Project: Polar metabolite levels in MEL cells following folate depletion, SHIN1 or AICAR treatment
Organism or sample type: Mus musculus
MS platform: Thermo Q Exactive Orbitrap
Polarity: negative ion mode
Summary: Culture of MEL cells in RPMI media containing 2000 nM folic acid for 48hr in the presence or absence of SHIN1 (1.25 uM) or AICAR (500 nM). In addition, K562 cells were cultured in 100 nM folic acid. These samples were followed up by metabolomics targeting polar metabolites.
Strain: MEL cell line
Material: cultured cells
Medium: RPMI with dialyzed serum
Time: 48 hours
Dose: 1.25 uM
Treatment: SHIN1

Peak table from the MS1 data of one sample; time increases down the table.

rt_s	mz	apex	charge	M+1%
752	292.067	6.0e4	-	-
755	124.988	3.3e5	1	6
755	333.046	1.4e5	-	-
755	299.052	1.3e5	-	-
757	346.078	5.2e5	1	14
757	318.083	4.5e5	1	14
757	100.985	4.2e5	-	-
757	154.965	4.2e5	-	-
757	87.009	3.2e5	-	-
757	197.986	2.6e5	-	-
757	331.030	2.3e5	-	-
757	135.971	8.2e4	-	-
757	204.015	8.2e4	-	-
757	494.041	7.3e4	-	-
757	371.025	7.2e4	-	-
757	263.040	6.0e4	-	-
759	261.025	1.4e5	-	-
759	412.049	7.8e4	-	-
762	320.034	2.0e5	1	25
762	307.030	1.8e5	-	-
762	317.062	1.3e5	-	-
762	328.030	8.0e4	-	-
764	75.009	5.7e5	-	-
764	289.020	2.1e5	-	-
764	461.057	1.6e5	-	-
764	96.977	1.5e5	-	-
764	255.025	1.1e5	-	-
766	331.042	4.4e5	1	13
766	260.041	2.5e5	-	-
766	352.045	1.7e5	-	-
766	130.998	1.2e5	-	-
766	339.057	9.8e4	-	-
769	128.035	6.6e5	-	-
769	550.067	6.3e4	-	-
771	300.036	4.1e5	1	11
771	272.041	2.7e5	1	12
771	343.042	2.0e5	1	21
771	410.914	1.8e5	1	18
771	410.927	1.5e5	-	-
771	216.999	6.3e4	-	-
771	361.005	6.2e4	-	-
771	432.908	6.0e4	-	-
773	326.043	1.0e5	1	20
773	103.999	6.0e4	-	-
776	337.041	7.4e5	1	12
778	143.035	2.6e5	-	-
778	96.977	1.7e5	-	-
778	215.019	1.6e5	1	10
780	259.009	7.3e5	1	10
780	290.051	3.7e5	1	11
780	201.004	1.0e5	-	-
782	189.004	4.6e5	-	-
785	579.027	3.0e5	1	23
785	146.993	2.7e5	-	-
785	258.025	1.5e5	-	-
785	200.020	8.8e4	-	-
785	196.050	8.4e4	-	-
786	276.036	1.0e5	-	-
786	487.074	6.6e4	-	-
788	465.093	7.4e5	1	16
788	350.036	2.4e5	-	-
789	271.472	7.9e5	2	22
789	361.041	5.9e5	1	11
789	89.024	3.5e5	-	-
789	133.014	3.2e5	-	-
789	565.933	1.3e5	1	29
789	198.988	1.3e5	-	-
789	442.017	1.3e5	-	-
789	177.004	1.1e5	-	-
789	272.471	1.0e5	-	-
789	78.959	9.6e4	-	-
789	141.019	8.0e4	-	-
789	532.967	6.2e4	-	-
791	374.036	3.3e5	1	15
791	243.014	8.0e4	-	-
791	157.014	7.5e4	-	-
791	277.020	6.4e4	-	-
791	479.068	6.1e4	-	-
792	376.052	7.9e4	-	-
792	386.033	6.4e4	-	-
794	321.046	1.6e5	-	-
795	351.038	2.7e5	-	-
795	279.052	1.3e5	-	-
797	453.066	8.1e5	1	15
797	226.029	5.9e5	2	14
797	163.025	2.5e5	-	-
797	239.003	9.4e4	-	-
798	231.014	6.9e5	1	10
798	159.030	2.9e5	-	-
798	332.062	1.2e5	1	14
798	271.009	1.2e5	-	-
798	316.981	9.2e4	-	-
798	235.009	8.3e4	-	-
798	475.048	7.6e4	-	-
800	289.020	1.3e5	1	16
803	343.042	5.0e5	1	16
803	258.920	1.1e5	-	-
803	271.057	1.1e5	-	-
804	273.025	3.0e5	1	10
804	332.026	2.7e5	1	12
